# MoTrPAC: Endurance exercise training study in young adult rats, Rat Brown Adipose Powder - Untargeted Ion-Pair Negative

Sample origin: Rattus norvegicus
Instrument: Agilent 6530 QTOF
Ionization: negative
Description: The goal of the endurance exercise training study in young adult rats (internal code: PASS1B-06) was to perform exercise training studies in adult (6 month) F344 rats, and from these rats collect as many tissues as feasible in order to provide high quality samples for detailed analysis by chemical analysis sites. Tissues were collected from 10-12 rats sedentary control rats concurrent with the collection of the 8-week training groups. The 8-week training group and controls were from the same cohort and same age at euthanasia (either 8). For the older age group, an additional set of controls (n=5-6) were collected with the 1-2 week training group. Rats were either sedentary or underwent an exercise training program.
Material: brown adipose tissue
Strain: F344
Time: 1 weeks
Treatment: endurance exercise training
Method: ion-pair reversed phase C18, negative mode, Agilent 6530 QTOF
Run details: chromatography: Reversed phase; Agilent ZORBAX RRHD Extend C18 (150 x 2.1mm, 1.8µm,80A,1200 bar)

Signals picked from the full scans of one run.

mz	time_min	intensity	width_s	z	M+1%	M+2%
528.217	15.68	2.5e3	4	-	-	-
242.221	15.68	2.4e3	4	-	-	-
850.252	15.68	2.4e3	5	-	-	-
471.264	15.68	2.3e3	38	-	-	-
449.187	15.70	6.6e3	7	-	-	-
544.283	15.70	3.9e3	25	-	-	-
567.342	15.70	2.6e3	8	-	-	-
384.236	15.70	2.3e3	7	-	-	-
741.809	15.72	1.1e4	21	-	-	-
911.764	15.72	9.4e3	11	1	10	12
401.899	15.72	9.0e3	22	-	-	-
996.742	15.72	8.9e3	21	-	-	-
1166.696	15.72	6.2e3	18	-	-	-
416.284	15.72	3.5e3	5	-	-	-
1038.018	15.72	2.6e3	10	1	35	-
486.876	15.73	1.1e4	22	-	-	-
826.787	15.73	1.0e4	20	1	7	8
1081.718	15.73	6.9e3	21	-	-	-
316.921	15.73	4.9e3	25	-	-	-
868.063	15.73	2.6e3	12	-	-	-
566.101	15.73	2.4e3	14	-	-	-
628.322	15.73	2.4e3	10	-	-	-
414.226	15.75	7.7e3	5	-	-	-
411.252	15.75	7.1e3	5	-	-	-
384.312	15.75	3.6e3	6	1	37	-
735.242	15.75	2.9e3	5	1	41	-
820.220	15.75	2.7e3	5	-	-	-
387.286	15.75	2.7e3	5	-	-	-
565.288	15.77	7.2e3	5	1	17	-
540.367	15.77	5.3e3	7	1	41	-
494.300	15.77	5.0e3	84	-	-	-
650.264	15.77	4.2e3	4	1	32	-
852.611	15.77	4.1e3	4	1	46	-
805.440	15.77	2.4e3	4	-	-	-
1095.218	15.78	9.6e3	8	1	39	15
1108.716	15.78	7.5e3	5	1	76	29
664.381	15.78	6.7e3	6	-	-	-
667.355	15.78	6.0e3	6	1	45	-
1193.693	15.78	5.9e3	5	1	57	-
1180.195	15.80	8.2e3	9	1	40	13
1051.518	15.80	2.5e3	5	1	38	-
834.533	15.80	2.5e3	6	-	-	-
267.233	15.82	1.1e4	6	1	18	-
495.301	15.82	2.2e3	24	-	-	-
974.385	15.83	6.9e3	5	1	41	-
613.338	15.83	3.1e3	5	1	38	-
1144.340	15.83	2.6e3	5	1	52	-
1059.363	15.85	3.1e3	7	1	57	-
596.357	15.85	2.8e3	8	-	-	-
656.832	15.87	1.2e4	22	-	-	-
602.349	15.87	9.5e3	5	-	-	-
569.358	15.87	6.4e3	5	-	-	-
610.373	15.87	6.3e3	7	1	56	24
566.382	15.87	2.8e3	10	1	39	-
701.399	15.87	2.7e3	5	-	-	-
651.079	15.87	2.4e3	22	-	-	-
953.042	15.87	2.4e3	21	-	-	-
736.057	15.87	2.3e3	20	1	23	-
715.416	15.88	9.5e3	5	1	35	-
231.944	15.88	4.6e3	23	-	-	-
712.439	15.88	3.0e3	7	-	-	-
390.311	15.88	2.6e3	23	-	-	-
755.445	15.88	2.5e3	6	1	48	-
250.145	15.90	3.7e3	5	-	-	-
744.288	15.92	9.9e3	5	1	26	-
829.265	15.92	7.2e3	5	1	37	-
1054.351	15.92	6.0e3	7	1	54	21
999.220	15.92	5.6e3	4	-	-	-
914.242	15.92	5.4e3	5	1	36	-
390.226	15.92	5.2e3	6	-	-	-
1084.197	15.92	3.4e3	5	1	35	-
571.354	15.92	3.2e3	5	-	-	-
1169.176	15.92	2.5e3	4	-	-	-
821.450	15.92	2.4e3	6	1	53	-
820.219	15.93	1.1e4	5	1	29	-
905.197	15.93	7.7e3	4	-	-	-
990.176	15.93	7.0e3	4	-	-	-
1075.152	15.93	5.5e3	4	-	-	-
387.252	15.93	5.2e3	6	-	-	-
489.356	15.93	4.0e3	6	1	46	-
426.359	15.93	2.7e3	6	-	-	-
491.321	15.93	2.2e3	11	-	-	-
961.626	15.95	9.5e3	4	1	64	-
486.380	15.95	6.7e3	6	1	32	-
983.606	15.95	5.7e3	3	-	-	-
970.671	15.95	5.5e3	4	1	63	-
1153.563	15.95	2.2e3	4	-	-	-
161.093	15.95	2.2e3	6	-	-	-
1173.628	15.97	7.2e3	4	1	53	-
543.305	15.97	6.8e3	6	-	-	-
1075.713	15.97	4.9e3	6	1	65	22
500.264	15.97	4.4e3	8	1	33	-
828.613	15.97	3.7e3	4	1	55	-
644.318	15.97	3.2e3	7	1	41	-
647.290	15.97	3.1e3	5	-	-	-
415.307	15.98	9.6e3	4	1	24	-
437.268	15.98	6.4e3	8	1	25	-
143.991	15.98	5.0e3	13	-	-	-
835.548	15.98	4.7e3	5	1	49	-
568.364	16.00	9.7e3	7	1	42	-
749.358	16.00	5.1e3	7	1	33	-
1187.743	16.00	4.7e3	5	1	57	-
746.384	16.00	3.6e3	7	1	48	-
610.406	16.00	3.0e3	4	-	-	-
848.548	16.00	2.9e3	15	-	-	-
589.378	16.00	2.7e3	6	-	-	-
1190.718	16.02	6.1e3	6	1	73	33
558.333	16.02	4.9e3	8	1	27	32
752.333	16.02	3.9e3	11	1	40	-
834.532	16.02	3.4e3	14	-	-	-
523.327	16.02	3.1e3	5	1	30	-
355.264	16.03	6.6e3	5	1	31	-
494.327	16.03	2.3e3	9	-	-	-
863.575	16.06	1.2e4	6	1	46	20
506.326	16.06	4.5e3	8	1	33	-
1056.817	16.06	3.6e3	5	1	72	-
618.432	16.06	3.5e3	6	1	50	-
306.252	16.06	3.0e3	5	-	-	-
422.214	16.08	9.4e3	8	1	22	-
419.241	16.08	9.0e3	6	1	19	-
615.459	16.08	6.1e3	6	1	35	-
504.217	16.08	3.0e3	6	-	-	-
811.677	16.08	2.5e3	6	1	60	-
437.145	16.10	5.2e3	7	1	21	49
608.394	16.10	4.6e3	7	1	37	-
425.189	16.10	4.4e3	6	-	-	-
612.353	16.10	3.7e3	6	-	-	-
611.368	16.11	8.4e3	7	-	-	-
549.343	16.11	3.4e3	7	1	46	-
1051.516	16.13	2.8e3	11	1	43	-
559.471	16.15	3.7e3	6	1	45	-
1180.195	16.16	1.1e4	14	1	30	-
537.489	16.16	5.4e3	7	1	36	-
130.944	16.16	3.6e3	58	-	-	-
416.242	16.18	1.1e4	5	1	23	-
413.267	16.18	6.9e3	5	1	30	-
854.628	16.18	5.6e3	5	1	49	26
732.455	16.18	2.5e3	8	1	43	-
445.255	16.20	8.0e3	7	1	29	-
463.160	16.20	6.9e3	8	1	26	40
670.462	16.20	5.9e3	7	1	46	-
889.589	16.20	3.5e3	6	1	55	-
886.613	16.20	3.4e3	6	-	-	-
448.230	16.21	1.1e4	6	1	26	-
451.205	16.21	6.7e3	6	1	23	-
667.489	16.21	6.0e3	5	1	55	-
889.723	16.21	4.2e3	5	1	57	-
611.544	16.21	4.1e3	7	1	41	-
651.449	16.21	2.4e3	6	1	40	-
530.232	16.21	2.3e3	6	-	-	-
771.479	16.25	3.7e3	6	-	-	-
854.299	16.26	2.2e3	6	-	-	-
549.293	16.28	7.9e3	6	1	47	-
634.270	16.28	6.7e3	5	1	32	-
889.203	16.28	3.4e3	6	-	-	-
719.247	16.30	5.4e3	6	-	-	-
804.225	16.30	4.7e3	6	1	27	-
578.352	16.30	4.6e3	6	1	38	-
974.178	16.30	3.0e3	6	1	33	-
1144.136	16.30	2.4e3	5	-	-	-
1059.156	16.30	2.3e3	7	-	-	-
401.899	16.33	1.0e4	84	-	-	-
373.295	16.33	4.0e3	4	-	-	-
569.357	16.35	3.3e3	10	1	55	-
494.308	16.36	4.6e3	9	-	-	-
1166.696	16.38	8.1e3	38	-	-	-
492.320	16.38	3.4e3	12	-	-	-
391.292	16.38	2.4e3	7	-	-	-
445.368	16.40	7.2e3	5	1	33	10
708.327	16.40	4.0e3	7	1	44	-
953.041	16.40	3.6e3	41	1	29	-
868.063	16.40	3.3e3	42	-	-	-
684.345	16.41	4.5e3	7	1	39	-
604.365	16.41	3.2e3	6	-	-	-
443.247	16.41	3.2e3	6	-	-	-
481.124	16.41	2.5e3	52	-	-	-
495.139	16.41	2.3e3	43	-	-	-
596.394	16.43	7.1e3	7	1	37	10
392.242	16.43	5.7e3	5	1	23	-
389.267	16.43	4.6e3	6	1	22	-
854.301	16.43	3.1e3	7	1	37	-
939.277	16.43	3.0e3	7	1	34	-
769.324	16.43	2.7e3	7	1	40	-
911.764	16.45	1.2e4	80	-	-	-
996.742	16.45	1.2e4	66	-	-	-
386.328	16.45	3.9e3	6	-	-	-
1122.996	16.46	3.1e3	36	-	-	-
467.287	16.46	2.9e3	9	-	-	-
852.543	16.48	4.7e3	23	-	-	-
1038.018	16.48	3.3e3	37	-	-	-
231.944	16.50	6.0e3	68	-	-	-
495.301	16.50	2.4e3	34	-	-	-
357.281	16.51	3.0e3	8	1	33	-
1106.472	16.51	2.3e3	64	-	-	-
351.252	16.53	3.2e3	6	-	-	-
354.227	16.53	3.2e3	5	-	-	-
445.368	16.56	3.8e3	6	1	36	-
566.101	16.56	2.2e3	85	1	29	-
1081.719	16.58	8.9e3	40	-	-	-
748.486	16.58	3.9e3	10	1	45	-
848.562	16.58	3.4e3	15	-	-	-
877.555	16.58	2.3e3	33	-	-	-
851.540	16.60	9.5e3	35	-	-	-
571.373	16.60	5.3e3	9	1	43	-
459.330	16.60	3.7e3	8	1	45	-
143.992	16.60	3.7e3	13	-	-	-
494.329	16.60	2.7e3	30	1	49	-
572.312	16.63	2.9e3	8	-	-	-
295.265	16.65	8.3e3	6	1	26	-
772.513	16.70	2.5e3	17	1	42	-
417.322	16.73	9.2e3	6	1	35	-
545.283	16.75	2.2e3	48	-	-	-
848.542	16.78	3.0e3	14	-	-	-
415.323	16.78	2.6e3	5	-	-	-
544.281	16.80	5.2e3	49	-	-	-
333.280	16.81	5.3e3	6	-	-	-
976.246	16.81	4.5e3	6	1	32	-
721.314	16.83	8.4e3	6	1	35	-
806.292	16.83	6.7e3	7	1	40	-
891.269	16.83	4.9e3	6	1	36	-
1146.199	16.83	2.8e3	6	1	38	-
1061.224	16.83	2.8e3	6	1	41	-
633.362	16.83	2.6e3	6	-	-	-
613.383	16.90	7.1e3	9	-	-	-
577.375	16.91	1.0e4	6	1	36	-
610.410	16.91	4.4e3	7	1	29	-
484.278	16.91	3.6e3	10	1	33	-
662.352	16.91	3.1e3	6	1	41	-
793.533	16.98	2.5e3	13	-	-	-
945.490	17.01	4.8e3	6	-	-	-
983.817	17.01	3.4e3	9	1	73	-
359.296	17.01	3.0e3	7	-	-	-
671.521	17.03	8.8e3	6	1	42	-
465.176	17.03	8.1e3	8	1	27	42
463.289	17.03	7.1e3	7	1	37	-
613.560	17.03	5.2e3	8	1	61	-
1011.858	17.03	3.5e3	13	1	94	45
535.224	17.03	2.5e3	6	-	-	-
447.271	17.05	9.7e3	7	1	28	-
453.220	17.05	5.5e3	8	1	27	-
674.496	17.05	5.3e3	6	1	37	-
895.771	17.05	4.2e3	5	1	52	-
1029.874	17.05	3.6e3	9	1	98	52
532.248	17.05	3.3e3	7	-	-	-
572.312	17.11	3.7e3	7	1	31	-
615.533	17.13	4.5e3	4	1	37	-
593.553	17.13	3.8e3	5	1	47	-
792.522	17.13	3.1e3	24	-	-	-
394.258	17.15	9.2e3	7	1	30	-
391.284	17.16	9.4e3	6	1	20	-
668.402	17.16	6.3e3	6	-	-	-
977.912	17.16	6.0e3	6	1	82	49
605.407	17.16	4.5e3	7	1	42	-
476.262	17.16	2.4e3	5	-	-	-
494.328	17.18	2.4e3	11	-	-	-
383.316	17.20	2.3e3	6	-	-	-
141.017	17.21	3.0e3	27	-	-	-
409.311	17.25	9.1e3	7	1	36	-
945.489	17.25	5.5e3	6	-	-	-
1030.467	17.25	2.6e3	7	-	-	-
446.331	17.26	4.8e3	7	-	-	-
463.289	17.28	1.2e4	7	1	41	14
373.311	17.28	2.6e3	5	-	-	-
606.380	17.30	9.0e3	7	1	40	15
684.396	17.30	7.3e3	6	1	37	-
621.401	17.31	4.5e3	7	-	-	-
477.306	17.33	3.1e3	9	-	-	-
794.575	17.33	2.7e3	24	-	-	-
472.347	17.35	7.9e3	7	1	30	-
297.280	17.40	7.2e3	7	1	32	-
879.574	17.41	4.7e3	9	-	-	-
839.486	17.45	3.4e3	7	-	-	-
